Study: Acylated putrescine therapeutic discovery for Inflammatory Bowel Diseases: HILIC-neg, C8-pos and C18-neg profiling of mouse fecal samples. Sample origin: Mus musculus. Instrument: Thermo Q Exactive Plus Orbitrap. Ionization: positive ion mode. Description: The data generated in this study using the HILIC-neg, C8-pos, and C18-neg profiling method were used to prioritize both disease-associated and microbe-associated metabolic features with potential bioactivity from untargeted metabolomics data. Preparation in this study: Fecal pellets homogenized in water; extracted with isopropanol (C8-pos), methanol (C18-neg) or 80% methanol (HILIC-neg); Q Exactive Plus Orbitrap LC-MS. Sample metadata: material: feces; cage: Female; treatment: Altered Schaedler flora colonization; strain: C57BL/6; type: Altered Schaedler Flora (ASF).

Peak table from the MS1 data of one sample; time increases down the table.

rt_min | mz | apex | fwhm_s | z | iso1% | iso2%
4.62 | 234.950 | 1.9e5 | 71 | - | - | -
4.63 | 587.419 | 2.3e5 | 5 | - | - | -
4.64 | 564.403 | 1.0e6 | 5 | 2 | 50 | -
4.64 | 608.429 | 7.6e5 | 5 | 2 | 67 | -
4.64 | 542.390 | 7.4e5 | 5 | - | - | -
4.64 | 346.331 | 5.6e5 | 3 | 1 | 18 | -
4.64 | 652.455 | 2.8e5 | 6 | 2 | 77 | -
4.64 | 439.365 | 2.6e5 | 3 | 1 | 41 | -
4.64 | 311.294 | 2.1e5 | 7 | - | - | -
4.64 | 382.331 | 2.1e5 | 9 | - | - | -
4.64 | 555.293 | 4.9e5 | 4 | 1 | 34 | -
4.64 | 520.376 | 3.3e5 | 7 | - | - | -
4.64 | 573.303 | 2.9e5 | 3 | 1 | 34 | -
4.65 | 586.416 | 7.3e5 | 5 | 2 | 83 | -
4.65 | 498.364 | 6.2e5 | 7 | 2 | 48 | -
4.65 | 409.343 | 2.4e5 | 3 | 1 | 27 | -
4.65 | 682.954 | 4.8e5 | 5 | 1 | 33 | -
4.66 | 542.892 | 4.8e5 | 5 | 2 | 37 | -
4.66 | 269.247 | 5.2e5 | 9 | - | - | -
4.66 | 391.224 | 4.6e5 | 5 | 1 | 25 | -
4.66 | 437.374 | 1.8e5 | 7 | - | - | -
4.67 | 683.456 | 3.2e5 | 5 | - | - | -
4.67 | 396.291 | 3.1e5 | 3 | - | - | -
4.67 | 520.879 | 2.6e5 | 5 | 2 | 36 | -
4.67 | 365.246 | 2.4e5 | 6 | 1 | 28 | -
4.67 | 261.221 | 7.4e5 | 4 | 1 | 19 | -
4.67 | 335.258 | 6.9e5 | 4 | 1 | 30 | -
4.67 | 462.357 | 3.0e5 | 6 | 1 | 38 | -
4.67 | 401.246 | 2.3e5 | 5 | - | - | -
4.67 | 539.321 | 8.6e5 | 7 | 1 | 22 | -
4.67 | 635.467 | 7.5e5 | 3 | 1 | 37 | -
4.67 | 384.311 | 7.1e5 | 10 | - | - | -
4.67 | 427.321 | 5.3e5 | 6 | 1 | 28 | -
4.67 | 630.511 | 4.7e5 | 3 | 1 | 39 | -
4.67 | 600.468 | 3.4e5 | 9 | - | - | -
4.67 | 653.478 | 2.7e5 | 3 | 1 | 38 | -
4.67 | 314.269 | 2.1e5 | 5 | - | - | -
4.67 | 369.242 | 2.1e5 | 5 | - | - | -
4.67 | 452.284 | 2.0e5 | 3 | - | - | -
4.67 | 271.206 | 1.9e5 | 5 | - | - | -
4.68 | 387.205 | 5.4e5 | 3 | - | - | -
4.68 | 384.259 | 3.5e5 | 6 | - | - | -
4.68 | 455.193 | 3.3e5 | 3 | - | - | -
4.68 | 671.537 | 2.6e5 | 3 | 1 | 44 | -
4.68 | 685.482 | 2.5e5 | 3 | 1 | 47 | -
4.68 | 243.232 | 2.1e5 | 4 | - | - | -
4.68 | 457.239 | 1.9e5 | 3 | - | - | -
4.68 | 657.447 | 1.8e5 | 4 | - | - | -
4.68 | 469.209 | 1.8e5 | 4 | - | - | -
4.68 | 229.216 | 7.7e5 | 3 | 1 | 13 | -
4.68 | 351.231 | 6.9e5 | 5 | - | - | -
4.68 | 393.222 | 3.4e5 | 4 | 1 | 24 | -
4.68 | 343.265 | 2.0e5 | 4 | - | - | -
4.69 | 345.279 | 3.0e5 | 4 | - | - | -
4.69 | 401.221 | 2.9e5 | 3 | - | - | -
4.69 | 329.249 | 2.6e5 | 4 | - | - | -
4.69 | 360.291 | 9.5e5 | 5 | 1 | 30 | -
4.69 | 350.234 | 2.0e5 | 5 | - | - | -
4.70 | 359.295 | 2.5e5 | 5 | - | - | -
4.70 | 385.314 | 1.9e5 | 7 | - | - | -
4.70 | 516.389 | 3.6e5 | 9 | 1 | 39 | -
4.70 | 328.321 | 3.0e5 | 6 | 1 | 30 | -
4.70 | 704.968 | 2.0e5 | 5 | 1 | 39 | -
4.70 | 292.284 | 1.9e5 | 6 | - | - | -
4.71 | 323.256 | 1.1e6 | 4 | 1 | 27 | 16
4.71 | 265.252 | 1.1e6 | 5 | 1 | 19 | -
4.71 | 275.258 | 8.8e5 | 6 | 1 | 19 | -
4.71 | 572.452 | 7.3e5 | 3 | 1 | 45 | 8
4.71 | 363.310 | 7.1e5 | 7 | - | - | -
4.71 | 478.293 | 4.9e5 | 5 | - | - | -
4.71 | 318.300 | 4.6e5 | 5 | 1 | 23 | -
4.71 | 427.267 | 3.2e5 | 10 | - | - | -
4.71 | 350.304 | 2.2e5 | 6 | 1 | 29 | -
4.71 | 332.316 | 2.1e5 | 9 | - | - | -
4.71 | 247.242 | 2.0e5 | 4 | - | - | -
4.71 | 422.311 | 1.9e5 | 8 | - | - | -
4.71 | 336.311 | 6.8e5 | 7 | 1 | 21 | -
4.71 | 319.284 | 6.8e5 | 6 | - | - | -
4.71 | 407.336 | 2.9e5 | 7 | - | - | -
4.71 | 600.412 | 2.5e5 | 3 | 2 | 51 | -
4.71 | 556.387 | 2.4e5 | 5 | - | - | -
4.71 | 705.469 | 1.9e5 | 1 | - | - | -
4.71 | 395.277 | 1.9e5 | 4 | 1 | 35 | -
4.72 | 379.238 | 3.3e5 | 5 | 1 | 31 | -
4.72 | 578.400 | 2.5e5 | 5 | 2 | 78 | -
4.72 | 500.358 | 2.4e5 | 7 | - | - | -
4.73 | 666.451 | 2.2e5 | 6 | 2 | 89 | -
4.74 | 623.452 | 1.9e5 | 6 | - | - | -
4.74 | 426.357 | 9.4e5 | 4 | 1 | 31 | -
4.74 | 359.244 | 2.8e5 | 6 | - | - | -
4.74 | 311.258 | 2.5e5 | 6 | - | - | -
4.75 | 456.332 | 3.7e5 | 7 | - | - | -
4.75 | 479.313 | 2.3e5 | 7 | - | - | -
4.75 | 688.520 | 1.8e5 | 2 | 1 | 36 | -
4.75 | 351.180 | 3.3e5 | 3 | 1 | 21 | -
4.75 | 533.267 | 2.5e5 | 3 | 1 | 35 | -
4.75 | 530.347 | 2.2e5 | 3 | 1 | 30 | -
4.75 | 523.246 | 9.4e5 | 3 | 1 | 32 | -
4.75 | 689.963 | 4.6e5 | 5 | 2 | 57 | -
4.75 | 511.286 | 4.6e5 | 4 | - | - | -
4.75 | 644.494 | 2.2e5 | 5 | 1 | 41 | -
4.76 | 428.337 | 8.0e5 | 9 | - | - | -
4.76 | 472.363 | 7.1e5 | 8 | 1 | 39 | 10
4.76 | 558.379 | 3.9e5 | 4 | 1 | 43 | -
4.76 | 467.279 | 3.4e5 | 4 | 1 | 38 | -
4.76 | 584.395 | 3.0e5 | 4 | - | - | -
4.76 | 412.305 | 2.1e5 | 7 | 1 | 29 | -
4.76 | 305.247 | 1.9e5 | 6 | - | - | -
4.76 | 527.317 | 4.7e5 | 4 | - | - | -
4.76 | 569.340 | 4.0e5 | 4 | 1 | 47 | -
4.76 | 560.416 | 1.9e5 | 6 | 1 | 44 | -
4.77 | 556.442 | 7.0e5 | 9 | 1 | 33 | -
4.77 | 429.341 | 2.6e5 | 9 | - | - | -
4.78 | 351.251 | 5.7e5 | 5 | 1 | 32 | -
4.78 | 329.269 | 2.9e5 | 6 | - | - | -
4.78 | 385.178 | 2.4e5 | 6 | 1 | 25 | -
4.79 | 681.476 | 2.3e5 | 5 | 1 | 35 | -
4.79 | 402.394 | 2.3e5 | 3 | 1 | 25 | -
4.79 | 399.358 | 4.8e5 | 8 | 1 | 31 | -
4.79 | 637.952 | 4.2e5 | 6 | 1 | 17 | -
4.79 | 363.196 | 3.6e5 | 6 | 1 | 22 | -
4.80 | 312.362 | 3.8e5 | 4 | 1 | 25 | -
4.80 | 681.977 | 1.8e5 | 5 | 2 | 45 | -
4.80 | 659.463 | 3.8e5 | 6 | 2 | 80 | -
4.80 | 365.305 | 3.0e5 | 4 | 1 | 26 | -
4.80 | 421.340 | 2.3e5 | 7 | - | - | -
4.81 | 637.450 | 6.4e5 | 6 | 1 | 26 | -
4.81 | 481.329 | 2.7e5 | 3 | 1 | 37 | -
4.81 | 485.359 | 1.9e5 | 9 | - | - | -
4.82 | 593.424 | 7.7e5 | 6 | 2 | 74 | -
4.82 | 615.437 | 7.4e5 | 5 | 2 | 56 | -
4.82 | 238.067 | 4.7e5 | 13 | 1 | 15 | -
4.82 | 711.976 | 4.5e5 | 5 | 2 | 85 | -
4.82 | 527.385 | 3.2e5 | 7 | 2 | 61 | -
4.83 | 571.411 | 6.6e5 | 6 | 2 | 63 | -
4.83 | 252.045 | 3.1e5 | 12 | - | - | -
4.83 | 617.387 | 2.5e5 | 5 | 1 | 35 | -
4.84 | 549.398 | 3.5e5 | 5 | 2 | 48 | -
4.84 | 358.332 | 6.9e5 | 4 | 1 | 23 | -
4.84 | 733.989 | 2.2e5 | 5 | - | - | -
4.86 | 449.154 | 7.6e5 | 12 | 1 | 24 | 11
4.86 | 402.216 | 2.2e5 | 7 | 1 | 23 | -
4.86 | 586.309 | 4.9e5 | 3 | 1 | 27 | -
4.86 | 410.374 | 3.7e5 | 4 | 1 | 21 | -
4.86 | 580.292 | 2.4e5 | 4 | - | - | -
4.87 | 534.296 | 2.3e5 | 3 | 1 | 37 | -
4.87 | 302.938 | 2.3e5 | 57 | - | - | -
4.87 | 285.221 | 2.3e5 | 5 | - | - | -
4.88 | 501.355 | 4.3e5 | 10 | - | - | -
4.88 | 696.502 | 1.9e5 | 5 | 2 | 63 | -
4.88 | 674.486 | 2.1e5 | 5 | - | - | -
4.89 | 607.421 | 2.2e5 | 7 | 1 | 33 | -
4.89 | 695.973 | 2.1e5 | 5 | - | - | -
4.89 | 408.345 | 9.1e5 | 6 | 1 | 25 | 4
4.89 | 350.303 | 2.4e5 | 5 | 1 | 24 | -
4.89 | 452.373 | 2.0e5 | 4 | - | - | -
4.90 | 417.336 | 2.1e5 | 6 | - | - | -
4.90 | 652.473 | 1.8e5 | 7 | 2 | 75 | -
4.90 | 457.329 | 1.0e6 | 5 | 1 | 28 | -
4.90 | 386.362 | 6.5e5 | 8 | - | - | -
4.91 | 288.922 | 3.0e5 | 69 | - | - | -
4.91 | 695.471 | 2.4e5 | 5 | - | - | -
4.91 | 585.408 | 2.2e5 | 6 | 2 | 59 | -
4.93 | 280.263 | 6.1e5 | 7 | - | - | -
4.93 | 552.333 | 2.1e5 | 4 | 1 | 48 | -
4.94 | 719.485 | 4.2e5 | 4 | - | - | -
4.94 | 461.359 | 2.1e5 | 6 | - | - | -
4.95 | 718.983 | 5.1e5 | 5 | - | - | -
4.95 | 422.276 | 3.3e5 | 4 | - | - | -
4.95 | 359.315 | 3.2e5 | 187 | - | - | -
4.95 | 419.236 | 2.3e5 | 7 | - | - | -
4.95 | 387.365 | 2.0e5 | 7 | - | - | -
4.96 | 334.295 | 7.4e5 | 3 | 1 | 17 | -
4.96 | 374.363 | 5.2e5 | 4 | 1 | 25 | -
4.96 | 431.393 | 2.8e5 | 3 | - | - | -
4.96 | 701.514 | 2.6e5 | 3 | 1 | 46 | -
4.96 | 426.338 | 2.2e5 | 5 | - | - | -
4.96 | 710.999 | 2.2e5 | 4 | - | - | -
4.96 | 568.366 | 2.0e5 | 3 | 1 | 35 | -
4.96 | 282.251 | 2.0e5 | 3 | - | - | -
4.96 | 589.227 | 1.8e5 | 5 | - | - | -
4.96 | 438.394 | 1.8e5 | 5 | - | - | -
4.96 | 731.543 | 9.1e5 | 4 | 1 | 58 | 12
4.96 | 439.236 | 7.9e5 | 4 | 1 | 28 | -
4.96 | 666.471 | 5.6e5 | 6 | 1 | 50 | -
4.96 | 693.527 | 3.5e5 | 3 | - | - | -
4.96 | 749.593 | 2.6e5 | 3 | - | - | -
4.96 | 575.212 | 2.4e5 | 5 | 1 | 34 | -
4.96 | 462.244 | 2.2e5 | 4 | - | - | -
4.96 | 774.604 | 2.1e5 | 3 | - | - | -
4.96 | 465.001 | 1.8e5 | 3 | - | - | -
4.96 | 378.244 | 1.8e5 | 6 | - | - | -
4.96 | 775.600 | 8.4e5 | 3 | 1 | 65 | 16
4.96 | 453.253 | 4.6e5 | 4 | 1 | 28 | -
4.96 | 614.484 | 3.4e5 | 10 | 1 | 32 | -
4.96 | 521.240 | 2.7e5 | 4 | 1 | 32 | -
4.96 | 425.287 | 2.1e5 | 5 | - | - | -
4.97 | 397.310 | 1.0e6 | 4 | - | - | -
4.97 | 281.247 | 9.8e5 | 4 | - | - | -
4.97 | 430.389 | 9.4e5 | 3 | - | - | -
